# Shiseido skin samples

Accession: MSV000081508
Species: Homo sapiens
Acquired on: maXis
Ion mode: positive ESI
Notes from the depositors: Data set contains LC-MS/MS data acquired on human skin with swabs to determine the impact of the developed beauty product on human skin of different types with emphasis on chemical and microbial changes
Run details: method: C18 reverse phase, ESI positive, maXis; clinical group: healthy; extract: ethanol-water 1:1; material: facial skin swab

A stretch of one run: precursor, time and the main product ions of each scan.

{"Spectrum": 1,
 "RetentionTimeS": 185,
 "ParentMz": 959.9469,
 "peaks": {"221.078": 0.75,"280.136": 0.62,"311.166": 0.41,"383.244": 0.50,"501.158": 1.00,"517.141": 0.61,"549.746": 0.39,"603.203": 0.63,"626.097": 0.81,"681.432": 0.66,"713.641": 0.47,"737.812": 0.76,"739.657": 0.76,"817.139": 0.73,"820.815": 0.40,"863.336": 0.30,"876.894": 0.57,"940.982": 0.44,"958.014": 0.66}}

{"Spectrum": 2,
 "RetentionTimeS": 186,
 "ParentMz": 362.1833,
 "peaks": {"133.085": 0.06,"134.089": 0.02,"144.076": 0.05,"173.075": 0.02,"191.056": 0.04,"217.098": 0.02,"223.074": 0.02,"232.132": 0.03,"233.062": 0.02,"240.150": 0.03,"263.077": 0.02,"266.945": 0.03,"279.121": 0.02,"306.159": 0.02,"307.100": 0.03,"313.191": 0.02,"321.208": 0.02,"345.043": 0.02,"351.206": 0.03,"351.702": 0.04,"359.185": 0.04,"359.679": 0.03,"360.180": 0.06,"362.189": 1.00}}

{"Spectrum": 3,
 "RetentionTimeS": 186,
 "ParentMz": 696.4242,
 "peaks": {"133.089": 0.48,"133.106": 0.30,"177.111": 0.34,"178.117": 0.22,"221.137": 0.14,"265.137": 0.25,"283.176": 0.16,"284.162": 0.22,"309.106": 0.18,"310.201": 0.24,"327.199": 0.12,"352.880": 0.36,"370.829": 0.32,"371.231": 0.24,"416.063": 0.18,"418.864": 0.14,"428.840": 0.16,"447.873": 0.16,"452.794": 0.19,"458.834": 0.38,"500.284": 0.37,"503.250": 0.09,"513.838": 0.38,"517.329": 0.15,"533.067": 0.28,"533.162": 0.20,"549.159": 0.20,"594.052": 0.37,"612.732": 0.34,"635.409": 0.25,"660.013": 0.25,"679.420": 0.70,"680.406": 1.00,"681.417": 0.12,"693.371": 0.14,"694.413": 0.19}}

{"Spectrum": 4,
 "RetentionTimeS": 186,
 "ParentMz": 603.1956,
 "peaks": {"135.085": 0.22,"147.048": 0.15,"191.070": 0.15,"192.082": 0.16,"245.103": 0.19,"267.125": 0.14,"279.124": 0.12,"315.068": 0.15,"326.045": 0.14,"353.013": 0.15,"392.824": 0.16,"415.165": 0.29,"417.265": 0.17,"429.028": 0.16,"431.747": 0.16,"468.357": 0.16,"470.146": 0.23,"471.801": 0.08,"498.165": 0.10,"508.826": 0.07,"510.740": 0.08,"517.803": 0.08,"534.778": 0.10,"557.235": 0.13,"561.508": 0.19,"572.286": 0.17,"582.939": 0.10,"583.455": 0.10,"583.963": 0.29,"585.340": 0.41,"586.318": 0.19,"590.751": 0.14,"591.893": 0.11,"600.181": 0.31,"601.297": 0.11,"603.204": 1.00}}

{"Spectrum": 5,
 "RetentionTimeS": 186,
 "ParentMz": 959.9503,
 "peaks": {"389.458": 0.68,"478.963": 0.42,"535.279": 0.91,"628.261": 0.80,"650.970": 0.56,"657.962": 0.26,"687.300": 1.00,"703.174": 0.53,"721.740": 0.67,"834.667": 0.32,"863.041": 0.37,"873.017": 0.54,"896.165": 0.71,"904.646": 0.43,"922.624": 0.27,"957.541": 0.26}}

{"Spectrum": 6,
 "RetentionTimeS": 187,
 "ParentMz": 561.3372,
 "peaks": {"89.058": 0.34,"103.074": 1.00,"103.112": 0.09,"104.080": 0.09,"117.091": 0.15,"131.068": 0.18,"133.085": 0.76,"134.088": 0.17,"147.099": 1.00,"148.105": 0.27,"167.067": 0.09,"177.110": 0.60,"191.130": 0.36,"209.140": 0.11,"222.140": 0.14,"253.170": 0.10,"265.158": 0.24,"265.186": 0.11,"280.194": 0.07,"283.175": 0.17,"309.187": 0.08,"309.218": 0.12,"327.204": 0.08,"353.212": 0.07,"359.028": 0.10,"367.226": 0.10,"385.016": 0.07,"385.251": 0.19,"406.977": 0.11,"431.274": 0.07,"464.845": 0.09,"473.290": 0.19,"475.301": 0.10,"517.330": 0.17,"522.290": 0.08,"525.332": 0.08}}

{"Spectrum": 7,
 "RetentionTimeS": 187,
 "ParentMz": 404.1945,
 "peaks": {"89.061": 0.77,"149.125": 0.66,"205.921": 0.40,"241.941": 1.00,"243.053": 0.79,"271.078": 0.70,"279.071": 0.36,"289.020": 0.74,"302.971": 0.74,"307.105": 0.39,"310.928": 0.17,"314.853": 0.71,"332.853": 0.40,"338.993": 0.50,"350.883": 0.47,"352.867": 0.64,"361.425": 0.70,"369.015": 0.61,"370.882": 0.54,"374.909": 0.37,"385.798": 0.81,"388.911": 0.52,"391.186": 0.74,"402.197": 0.15}}

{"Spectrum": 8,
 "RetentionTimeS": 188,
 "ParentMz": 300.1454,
 "peaks": {"95.017": 0.04,"103.071": 0.02,"177.041": 0.04,"177.108": 0.04,"181.042": 0.03,"189.043": 0.03,"191.015": 0.03,"196.098": 0.06,"198.902": 0.04,"207.053": 0.07,"217.005": 0.02,"221.077": 0.04,"224.894": 0.05,"229.099": 0.05,"233.061": 0.03,"234.903": 0.03,"237.042": 0.04,"251.037": 0.03,"259.089": 0.04,"261.918": 0.04,"264.919": 0.03,"272.914": 0.05,"277.007": 0.04,"277.086": 0.03,"278.101": 0.02,"278.136": 0.20,"281.131": 0.03,"283.099": 0.05,"283.171": 0.04,"300.149": 1.00}}

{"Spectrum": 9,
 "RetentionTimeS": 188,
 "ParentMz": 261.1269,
 "peaks": {"126.137": 0.67,"196.086": 0.11,"225.083": 1.00,"230.992": 0.76,"237.005": 0.54,"251.078": 0.50}}

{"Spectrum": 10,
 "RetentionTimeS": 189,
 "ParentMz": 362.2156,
 "peaks": {"87.042": 0.06,"89.059": 1.00,"90.061": 0.17,"102.065": 0.11,"107.075": 0.12,"125.083": 0.12,"129.070": 0.09,"133.085": 0.91,"133.118": 0.10,"134.094": 0.06,"146.096": 0.09,"152.101": 0.08,"155.099": 0.15,"164.979": 0.06,"177.112": 0.98,"177.212": 0.10,"178.120": 0.11,"190.115": 0.06,"199.123": 0.22,"218.910": 0.09,"219.127": 0.05,"220.126": 0.11,"221.140": 0.06,"236.848": 0.09,"239.156": 0.09,"263.151": 0.07,"265.166": 0.07,"281.072": 0.06,"283.175": 0.18,"324.890": 0.06,"327.186": 0.07,"327.225": 0.12,"331.394": 0.07,"346.176": 0.10,"352.180": 0.06,"360.675": 0.07}}

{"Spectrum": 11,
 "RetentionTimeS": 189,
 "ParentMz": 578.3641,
 "peaks": {"103.037": 0.40,"103.074": 0.68,"103.106": 0.45,"123.043": 0.28,"133.084": 0.60,"137.056": 0.36,"147.100": 0.34,"148.103": 0.57,"297.192": 0.24,"309.117": 0.37,"327.107": 0.27,"352.966": 0.50,"358.930": 0.26,"370.969": 0.32,"381.247": 0.18,"410.842": 0.18,"419.766": 0.24,"445.182": 0.21,"446.859": 0.18,"470.373": 0.24,"473.304": 0.22,"488.314": 0.66,"497.421": 0.38,"503.367": 0.34,"511.149": 0.61,"515.111": 0.11,"515.756": 0.16,"523.292": 0.43,"546.310": 0.16,"554.271": 0.27,"561.344": 1.00,"562.339": 0.19,"563.935": 0.20,"565.945": 0.25,"576.331": 0.20,"576.631": 0.17}}

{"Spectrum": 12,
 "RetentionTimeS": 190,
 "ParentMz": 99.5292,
 "peaks": {"80.986": 0.39,"88.023": 0.51,"97.027": 1.00}}

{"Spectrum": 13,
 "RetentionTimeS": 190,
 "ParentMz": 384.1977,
 "peaks": {"127.110": 0.10,"132.102": 0.08,"133.086": 0.15,"139.053": 0.04,"166.092": 0.10,"190.050": 0.10,"221.133": 0.06,"227.127": 0.05,"233.895": 0.07,"248.941": 0.10,"269.131": 0.10,"272.098": 0.07,"283.072": 0.06,"290.002": 0.05,"295.135": 0.06,"297.158": 0.05,"325.270": 0.06,"335.180": 0.07,"337.095": 0.08,"357.058": 0.09,"359.251": 0.13,"360.686": 0.02,"365.031": 0.05,"382.198": 0.04,"384.202": 1.00}}

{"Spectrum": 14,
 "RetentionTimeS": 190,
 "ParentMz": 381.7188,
 "peaks": {"89.055": 0.59,"107.068": 0.47,"133.085": 1.00,"139.049": 0.62,"166.092": 0.60,"181.047": 0.59,"221.046": 0.45,"226.089": 0.47,"233.065": 0.28,"257.889": 0.39,"275.106": 0.47,"277.079": 0.44,"279.134": 0.44,"284.075": 0.48,"291.897": 0.23,"309.905": 0.29,"310.897": 0.43,"326.898": 0.61,"327.198": 0.35,"336.925": 0.30,"339.850": 0.64,"345.147": 0.44,"352.865": 0.52,"352.901": 0.43,"356.088": 0.12,"359.247": 0.45,"363.029": 0.29,"365.008": 0.42,"365.083": 0.58,"373.716": 0.35}}

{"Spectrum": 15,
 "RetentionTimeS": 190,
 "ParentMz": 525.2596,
 "peaks": {"98.913": 0.09,"181.052": 0.15,"237.095": 0.17,"302.949": 0.24,"315.678": 0.13,"319.819": 0.19,"333.824": 0.19,"339.199": 0.04,"341.897": 0.23,"343.100": 0.26,"345.125": 0.18,"359.177": 0.11,"360.840": 0.11,"368.879": 0.06,"389.207": 0.16,"417.147": 0.27,"428.836": 0.24,"444.822": 0.21,"446.863": 0.16,"449.221": 0.15,"481.178": 0.14,"498.494": 0.17,"503.020": 0.13,"505.000": 0.09,"505.319": 0.05,"506.799": 0.29,"507.478": 0.08,"510.969": 0.21,"522.643": 0.14,"523.277": 1.00}}

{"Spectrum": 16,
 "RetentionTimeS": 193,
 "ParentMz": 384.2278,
 "peaks": {"89.061": 0.29,"107.063": 0.14,"131.068": 0.11,"133.085": 1.00,"155.094": 0.14,"162.071": 0.05,"175.097": 0.08,"177.111": 0.54,"179.113": 0.10,"201.078": 0.17,"221.145": 0.18,"222.141": 0.21,"234.890": 0.15,"265.155": 0.10,"270.070": 0.10,"283.174": 0.13,"283.825": 0.11,"288.984": 0.10,"307.991": 0.09,"309.184": 0.09,"310.192": 0.07,"325.067": 0.11,"327.199": 0.14,"337.143": 0.09,"347.132": 0.04,"351.097": 0.14,"359.255": 0.12,"360.250": 0.13,"368.875": 0.09,"369.014": 0.10,"375.188": 0.09}}

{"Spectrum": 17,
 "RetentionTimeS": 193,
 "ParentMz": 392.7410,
 "peaks": {"89.060": 0.59,"99.051": 0.16,"133.086": 1.00,"134.088": 0.11,"166.089": 0.17,"167.042": 0.08,"175.096": 0.22,"177.113": 0.25,"188.100": 0.09,"199.133": 0.13,"210.102": 0.10,"219.072": 0.08,"221.139": 0.12,"241.033": 0.07,"263.145": 0.10,"268.855": 0.07,"280.013": 0.07,"280.061": 0.09,"289.886": 0.11,"303.117": 0.13,"312.069": 0.07,"330.394": 0.09,"336.901": 0.10,"339.897": 0.11,"347.170": 0.10,"373.244": 0.13,"375.179": 0.13,"377.350": 0.09,"378.173": 0.11,"384.236": 0.10,"385.244": 0.14,"390.886": 0.10}}

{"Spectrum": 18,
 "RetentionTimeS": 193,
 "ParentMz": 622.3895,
 "peaks": {"103.076": 0.64,"104.041": 0.38,"133.086": 0.54,"147.075": 0.33,"147.101": 1.00,"214.009": 0.34,"248.915": 0.34,"286.941": 0.27,"311.205": 0.33,"311.939": 0.48,"341.387": 0.42,"374.815": 0.28,"389.860": 0.41,"393.986": 0.29,"428.862": 0.43,"437.848": 0.61,"448.773": 0.30,"455.981": 0.47,"465.047": 0.46,"469.316": 0.48,"472.721": 0.42,"489.804": 0.41,"511.283": 0.46,"514.758": 0.46,"517.326": 0.28,"525.163": 0.36,"528.324": 0.32,"540.009": 0.70,"541.266": 0.41,"547.399": 0.49,"550.724": 0.32,"562.363": 0.34,"593.209": 0.35,"604.923": 0.36,"605.376": 0.79,"619.351": 0.90}}

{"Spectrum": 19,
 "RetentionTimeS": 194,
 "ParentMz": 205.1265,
 "peaks": {"178.118": 0.11,"178.920": 0.01,"179.119": 0.02,"181.008": 0.01,"196.132": 0.02,"197.132": 0.01,"205.130": 1.00}}

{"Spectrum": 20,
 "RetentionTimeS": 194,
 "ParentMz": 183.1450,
 "peaks": {"84.960": 0.03,"100.073": 0.13,"125.983": 0.03,"129.987": 0.04,"142.983": 0.03,"148.975": 0.03,"152.953": 0.03,"156.138": 1.00,"157.138": 0.03,"159.965": 0.14,"160.972": 0.03,"172.971": 0.03,"177.977": 0.07,"183.147": 0.70}}

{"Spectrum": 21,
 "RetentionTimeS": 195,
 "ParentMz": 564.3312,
 "peaks": {"89.064": 0.68,"121.030": 0.49,"131.044": 0.47,"160.054": 0.64,"216.034": 0.58,"225.003": 0.38,"235.102": 1.00,"243.124": 0.57,"249.127": 0.51,"265.161": 0.47,"283.177": 0.48,"286.854": 0.47,"305.144": 0.75,"305.837": 0.43,"324.230": 0.59,"331.886": 0.50,"349.896": 0.44,"351.871": 0.38,"380.126": 0.40,"380.835": 0.63,"388.879": 0.76,"390.084": 0.46,"425.711": 0.49,"446.306": 0.54,"465.723": 0.65,"478.792": 0.53,"494.776": 0.40,"497.134": 0.53,"503.913": 0.46,"525.014": 0.81,"526.936": 0.45,"529.309": 0.51,"542.279": 0.42,"544.796": 0.53,"548.325": 0.55,"556.309": 0.76}}

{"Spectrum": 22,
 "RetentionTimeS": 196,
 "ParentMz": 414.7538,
 "peaks": {"89.059": 0.37,"117.087": 0.06,"124.081": 0.09,"133.084": 1.00,"134.091": 0.06,"135.087": 0.08,"152.099": 0.06,"155.099": 0.06,"166.091": 0.07,"177.108": 0.23,"178.117": 0.06,"179.110": 0.06,"188.103": 0.07,"199.123": 0.12,"210.117": 0.08,"212.145": 0.09,"219.118": 0.12,"221.134": 0.28,"233.073": 0.10,"234.079": 0.06,"243.153": 0.14,"265.135": 0.08,"267.060": 0.08,"283.170": 0.08,"287.172": 0.08,"321.891": 0.06,"353.219": 0.06,"355.158": 0.06,"360.854": 0.08,"362.722": 0.07,"386.881": 0.07,"393.210": 0.07,"394.001": 0.09,"397.240": 0.07,"413.236": 0.06,"414.758": 0.08}}

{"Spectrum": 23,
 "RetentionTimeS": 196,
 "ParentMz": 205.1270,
 "peaks": {"115.052": 0.08,"178.116": 0.15,"179.126": 0.16,"185.093": 0.15,"196.132": 0.13,"205.130": 1.00}}

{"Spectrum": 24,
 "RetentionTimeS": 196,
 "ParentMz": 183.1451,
 "peaks": {"98.972": 0.16,"100.987": 0.20,"107.085": 0.26,"115.968": 0.35,"141.957": 0.22,"148.977": 0.13,"156.136": 1.00,"156.964": 0.03,"159.968": 0.61,"167.049": 0.04,"177.972": 0.07,"183.147": 0.83}}

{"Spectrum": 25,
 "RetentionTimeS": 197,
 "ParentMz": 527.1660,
 "peaks": {"181.048": 1.00,"182.052": 0.07,"185.081": 0.27,"199.058": 0.11,"325.090": 0.08,"343.106": 0.15,"344.106": 0.04,"392.918": 0.03,"429.860": 0.03}}

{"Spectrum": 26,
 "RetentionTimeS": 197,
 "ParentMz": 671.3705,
 "peaks": {"133.079": 0.04,"263.132": 0.08,"285.163": 0.02,"327.122": 0.05,"332.015": 0.08,"334.989": 0.06,"335.830": 0.11,"361.159": 0.01,"362.136": 0.08,"407.124": 0.02,"424.848": 0.06,"442.855": 0.06,"451.182": 0.11,"457.195": 0.02,"461.836": 0.11,"463.884": 0.05,"481.995": 0.05,"488.896": 0.12,"529.677": 0.02,"543.152": 0.06,"551.741": 0.06,"552.311": 0.09,"553.324": 0.01,"553.997": 0.08,"564.124": 0.04,"576.744": 0.05,"581.823": 0.04,"625.869": 0.08,"626.767": 0.05,"669.239": 0.07,"671.377": 1.00}}

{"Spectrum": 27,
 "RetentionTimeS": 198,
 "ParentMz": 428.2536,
 "peaks": {"89.059": 0.54,"102.066": 0.09,"107.069": 0.05,"117.092": 0.04,"124.082": 0.04,"133.085": 1.00,"134.089": 0.07,"135.094": 0.03,"146.088": 0.03,"155.097": 0.05,"175.097": 0.05,"177.110": 0.46,"178.114": 0.09,"186.120": 0.04,"190.115": 0.04,"195.122": 0.05,"199.124": 0.14,"221.136": 0.23,"243.154": 0.03,"265.169": 0.04,"272.148": 0.04,"283.175": 0.12,"300.163": 0.03,"309.199": 0.03,"360.061": 0.03,"371.224": 0.06,"406.350": 0.03}}

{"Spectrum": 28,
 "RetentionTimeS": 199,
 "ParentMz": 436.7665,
 "peaks": {"89.059": 0.88,"90.062": 0.08,"133.085": 1.00,"134.090": 0.07,"151.096": 0.06,"166.087": 0.05,"177.111": 0.58,"179.116": 0.05,"188.103": 0.12,"199.121": 0.07,"210.149": 0.05,"217.102": 0.06,"219.133": 0.04,"221.141": 0.16,"232.132": 0.12,"239.151": 0.07,"243.154": 0.14,"254.141": 0.09,"260.910": 0.04,"276.157": 0.08,"327.215": 0.07,"349.833": 0.04,"353.225": 0.04,"373.711": 0.04,"376.942": 0.05,"397.238": 0.07,"405.149": 0.05,"409.153": 0.05,"415.248": 0.05,"428.259": 0.11,"428.768": 0.09,"436.771": 0.04}}

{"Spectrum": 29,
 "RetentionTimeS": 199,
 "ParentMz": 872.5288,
 "peaks": {"133.087": 0.72,"157.091": 0.67,"266.154": 0.54,"315.963": 0.48,"404.068": 0.35,"457.802": 0.55,"485.306": 0.60,"548.197": 0.46,"571.129": 0.43,"604.164": 0.89,"604.215": 0.43,"626.046": 0.60,"642.848": 0.20,"680.264": 0.20,"712.700": 0.54,"722.822": 1.00,"733.561": 0.23,"762.638": 0.32,"769.549": 0.28,"770.734": 0.56,"787.839": 0.50,"795.712": 0.55,"834.650": 0.23,"855.504": 0.18,"857.811": 0.69,"857.914": 0.09,"870.259": 0.40}}

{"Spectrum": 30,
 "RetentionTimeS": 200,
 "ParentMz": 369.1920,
 "peaks": {"103.065": 0.53,"116.044": 0.72,"144.073": 0.77,"147.105": 0.56,"161.061": 0.98,"178.098": 0.63,"189.033": 0.55,"193.036": 0.57,"195.099": 0.58,"231.123": 0.46,"239.140": 0.58,"242.099": 0.47,"255.090": 0.81,"268.029": 0.62,"285.018": 0.36,"309.008": 0.44,"321.134": 0.42,"323.864": 0.56,"328.909": 0.25,"329.989": 0.53,"330.153": 0.31,"331.984": 0.36,"348.995": 0.38,"357.228": 0.47,"358.711": 0.90,"367.183": 1.00,"367.691": 0.44}}

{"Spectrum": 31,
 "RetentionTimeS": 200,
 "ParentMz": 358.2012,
 "peaks": {"89.058": 0.48,"102.874": 0.22,"103.072": 0.53,"131.071": 0.47,"133.084": 0.65,"133.123": 0.23,"147.100": 0.33,"155.102": 1.00,"165.117": 0.32,"166.092": 0.29,"177.113": 0.91,"179.002": 0.34,"181.050": 0.29,"209.138": 0.38,"212.924": 0.28,"219.127": 0.28,"222.141": 0.46,"253.898": 0.34,"262.920": 0.37,"265.167": 0.58,"269.916": 0.50,"278.139": 0.27,"283.181": 0.47,"291.142": 0.49,"291.893": 0.30,"322.865": 0.32,"327.194": 0.54,"331.211": 0.21,"342.172": 0.27,"358.204": 0.42}}

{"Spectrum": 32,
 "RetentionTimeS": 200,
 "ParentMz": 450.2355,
 "peaks": {"80.054": 0.03,"87.044": 0.05,"89.059": 0.72,"90.063": 0.05,"102.066": 0.04,"107.069": 0.04,"131.069": 0.07,"133.085": 1.00,"134.089": 0.06,"146.093": 0.04,"155.101": 0.05,"175.095": 0.03,"177.110": 0.73,"178.114": 0.05,"195.119": 0.04,"199.123": 0.12,"221.138": 0.24,"239.147": 0.04,"243.152": 0.06,"265.161": 0.04,"283.173": 0.11,"309.189": 0.03,"327.199": 0.07}}

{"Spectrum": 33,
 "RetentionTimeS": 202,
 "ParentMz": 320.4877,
 "peaks": {"101.062": 0.74,"126.045": 0.44,"135.003": 0.53,"174.072": 0.49,"175.103": 0.73,"189.044": 0.63,"215.923": 0.78,"218.893": 0.20,"230.121": 0.38,"232.911": 1.00,"233.068": 0.96,"235.022": 0.53,"236.933": 0.40,"248.962": 0.59,"249.115": 0.70,"251.071": 0.16,"259.078": 0.15,"272.929": 0.53,"275.754": 0.38,"277.097": 0.86,"292.889": 0.67,"293.103": 0.72,"293.144": 0.58,"299.905": 0.60,"302.065": 0.38,"303.111": 0.31,"318.946": 0.19}}

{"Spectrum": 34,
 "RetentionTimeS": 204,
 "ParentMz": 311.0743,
 "peaks": {"92.049": 0.13,"108.044": 0.40,"109.047": 0.03,"127.048": 0.04,"154.057": 0.05,"155.068": 0.12,"156.011": 0.56,"156.076": 1.00,"157.015": 0.03,"157.078": 0.10,"173.055": 0.03,"218.022": 0.24,"219.020": 0.05,"230.080": 0.05,"236.033": 0.04,"245.101": 0.30}}

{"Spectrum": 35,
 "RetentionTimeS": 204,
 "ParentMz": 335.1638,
 "peaks": {"133.084": 0.05,"134.095": 0.04,"160.044": 0.04,"161.067": 0.05,"183.074": 0.04,"205.022": 0.04,"225.154": 0.04,"231.967": 0.03,"233.062": 0.05,"240.116": 0.08,"251.205": 0.03,"272.955": 0.04,"277.095": 0.04,"306.184": 0.05,"308.907": 0.03,"332.916": 0.04,"333.062": 1.00,"333.110": 0.09}}

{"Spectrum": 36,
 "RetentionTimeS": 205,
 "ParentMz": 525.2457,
 "peaks": {"133.089": 0.35,"167.067": 0.23,"175.099": 0.25,"176.065": 0.34,"193.053": 0.25,"196.081": 0.30,"207.051": 0.52,"241.109": 0.23,"277.089": 0.63,"306.158": 0.22,"306.334": 0.23,"307.075": 0.19,"322.138": 0.31,"349.897": 0.31,"354.215": 0.27,"355.049": 0.21,"355.143": 0.21,"364.378": 0.21,"369.057": 0.23,"380.346": 0.21,"396.843": 0.20,"397.184": 0.23,"419.218": 0.30,"430.845": 0.20,"430.957": 0.25,"436.211": 0.19,"458.714": 0.24,"480.259": 0.21,"483.877": 0.19,"491.259": 0.39,"491.780": 0.53,"492.772": 0.22,"494.272": 0.19,"502.255": 1.00,"502.753": 0.40,"503.856": 0.19}}

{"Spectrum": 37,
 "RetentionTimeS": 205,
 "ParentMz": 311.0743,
 "peaks": {"92.050": 0.05,"108.044": 0.28,"155.068": 0.06,"156.010": 0.68,"156.075": 1.00,"157.013": 0.05,"157.077": 0.10,"173.057": 0.06,"218.021": 0.14,"230.078": 0.08,"245.102": 0.32}}

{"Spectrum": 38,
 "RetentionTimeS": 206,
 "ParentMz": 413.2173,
 "peaks": {"89.058": 0.10,"103.071": 0.24,"135.091": 0.06,"147.099": 0.05,"159.032": 0.06,"166.088": 0.06,"213.923": 0.06,"251.084": 0.06,"260.065": 0.06,"278.091": 0.07,"284.139": 0.09,"288.152": 0.08,"288.883": 0.07,"305.835": 0.06,"311.077": 0.06,"329.893": 0.10,"334.001": 0.05,"339.861": 0.05,"349.029": 0.05,"353.202": 0.08,"356.114": 0.06,"356.886": 0.09,"372.860": 0.06,"375.359": 0.07,"379.011": 0.06,"383.925": 0.07,"385.055": 0.05,"389.711": 0.07,"396.166": 0.06,"397.347": 0.07,"402.736": 0.06,"403.051": 0.08,"406.883": 0.05,"410.719": 0.18,"411.206": 0.08,"413.223": 1.00}}

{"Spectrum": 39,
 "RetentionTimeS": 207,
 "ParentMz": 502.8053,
 "peaks": {"89.060": 0.26,"89.081": 0.20,"90.066": 0.11,"133.086": 1.00,"134.114": 0.13,"166.092": 0.20,"177.108": 0.61,"191.069": 0.16,"199.124": 0.18,"208.138": 0.11,"232.130": 0.22,"274.846": 0.13,"284.176": 0.11,"287.176": 0.14,"294.361": 0.14,"314.855": 0.12,"340.952": 0.20,"351.935": 0.11,"354.715": 0.15,"367.818": 0.19,"372.261": 0.11,"375.741": 0.11,"375.846": 0.09,"388.879": 0.25,"392.819": 0.12,"394.872": 0.16,"397.764": 0.14,"407.861": 0.13,"432.083": 0.13,"436.452": 0.10,"447.841": 0.12,"481.248": 0.10,"486.943": 0.10,"494.948": 0.09,"499.161": 0.12,"501.261": 0.19}}

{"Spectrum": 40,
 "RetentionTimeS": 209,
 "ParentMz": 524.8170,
 "peaks": {"89.060": 0.89,"124.080": 0.08,"131.070": 0.15,"133.085": 1.00,"134.088": 0.19,"166.092": 0.07,"175.094": 0.12,"177.112": 0.67,"210.121": 0.15,"217.120": 0.07,"221.135": 0.14,"232.127": 0.13,"239.148": 0.11,"243.147": 0.08,"251.099": 0.07,"254.132": 0.10,"265.168": 0.07,"276.155": 0.12,"283.175": 0.30,"298.160": 0.07,"322.894": 0.08,"327.208": 0.26,"373.229": 0.08,"375.197": 0.12,"392.849": 0.09,"397.239": 0.08,"415.251": 0.08,"465.844": 0.11,"508.236": 0.07,"516.840": 0.08,"522.001": 0.07,"523.264": 0.08}}
